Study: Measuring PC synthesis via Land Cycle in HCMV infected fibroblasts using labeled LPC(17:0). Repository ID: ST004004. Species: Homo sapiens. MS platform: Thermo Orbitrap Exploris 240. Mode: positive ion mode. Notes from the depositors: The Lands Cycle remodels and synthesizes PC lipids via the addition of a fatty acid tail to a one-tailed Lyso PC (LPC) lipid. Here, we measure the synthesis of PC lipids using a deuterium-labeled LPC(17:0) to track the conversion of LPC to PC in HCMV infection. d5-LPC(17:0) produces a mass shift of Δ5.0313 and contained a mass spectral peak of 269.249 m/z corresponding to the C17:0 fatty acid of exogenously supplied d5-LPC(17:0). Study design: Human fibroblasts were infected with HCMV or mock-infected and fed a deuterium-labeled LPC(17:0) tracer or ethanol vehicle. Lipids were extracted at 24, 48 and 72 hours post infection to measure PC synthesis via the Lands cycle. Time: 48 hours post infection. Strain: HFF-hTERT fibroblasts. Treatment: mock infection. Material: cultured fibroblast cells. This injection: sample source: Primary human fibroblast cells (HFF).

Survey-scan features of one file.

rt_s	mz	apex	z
792	922.916	1.6e5	1
792	894.849	1.8e5	1
792	978.942	1.3e5	1
792	838.822	1.3e5	1
792	843.778	8.2e4	1
792	1054.974	5.4e4	1
793	774.712	5.9e4	1
794	848.880	1.6e5	1
794	747.759	1.1e5	1
794	769.740	8.0e4	1
794	858.806	5.9e4	-
795	958.879	3.2e5	1
795	1043.977	1.5e5	1
795	948.932	1.3e5	1
795	1004.958	6.7e4	-
795	764.786	6.2e4	-
795	963.835	5.9e4	1
795	703.636	5.5e4	1
797	1042.973	1.6e5	-
797	864.838	9.7e4	1
797	869.794	6.9e4	1
797	1005.961	5.7e4	-
798	729.652	2.5e5	1
798	808.791	2.1e5	1
798	724.697	1.7e5	1
798	369.352	1.3e5	1
798	1373.178	1.1e5	-
798	921.868	1.0e5	-
798	920.865	1.0e5	-
798	1054.797	6.5e4	2
800	1030.973	6.9e4	-
801	946.880	1.6e5	1
801	1374.181	1.0e5	-
804	834.806	1.1e5	1
804	852.838	7.6e4	1
804	1031.977	6.3e4	-
804	913.819	4.8e5	1
804	978.942	4.3e5	1
804	950.911	2.1e5	1
804	935.882	1.7e5	-
804	972.896	1.6e5	1
804	936.932	1.4e5	1
804	750.712	1.3e5	1
804	1375.189	1.2e5	1
804	1068.990	1.0e5	1
804	1056.989	9.5e4	1
804	755.667	7.9e4	1
804	1458.275	7.7e4	1
804	965.930	6.9e4	-
804	1457.272	5.1e4	-
805	929.793	6.3e4	1
808	1091.807	5.8e4	2
809	1018.974	1.1e5	1
809	1094.306	5.4e4	-
811	934.880	2.0e5	-
811	760.585	3.1e5	1
811	369.352	1.2e5	-
811	782.687	7.7e4	-
811	838.786	5.4e4	-
812	860.822	1.7e5	1
812	776.728	1.6e5	1
812	599.116	1.6e5	-
812	781.683	9.1e4	-
813	960.895	4.2e5	1
813	1044.989	2.3e5	1
813	966.852	7.9e4	1
813	734.812	5.4e4	-
814	965.851	6.4e4	-
816	1401.209	8.8e4	-
816	991.867	5.2e4	1
816	1071.005	1.3e5	1
817	922.880	6.1e4	-
817	1128.816	5.7e4	2
818	775.790	1.2e5	1
819	876.911	2.3e5	1
819	792.817	1.0e5	1
819	797.772	1.0e5	1
819	862.895	6.1e4	-
820	1006.953	5.6e4	-
821	922.857	6.3e4	1
821	1402.212	7.5e4	1
822	974.910	7.1e4	1
823	1059.005	6.8e4	1
824	836.822	4.1e5	1
824	752.728	3.9e5	1
824	757.683	3.6e5	1
824	948.872	6.4e4	1
825	369.352	2.3e5	1
825	822.806	7.2e4	1
825	447.347	6.3e4	-
825	794.775	5.3e4	1
828	1165.825	5.2e4	2
828	1020.989	5.2e4	1
829	778.744	1.3e5	1
829	862.837	1.0e5	1
829	936.895	8.4e4	1
829	1000.927	5.4e4	1
830	783.699	8.2e4	1
831	962.910	1.4e5	-
833	963.914	1.0e5	-
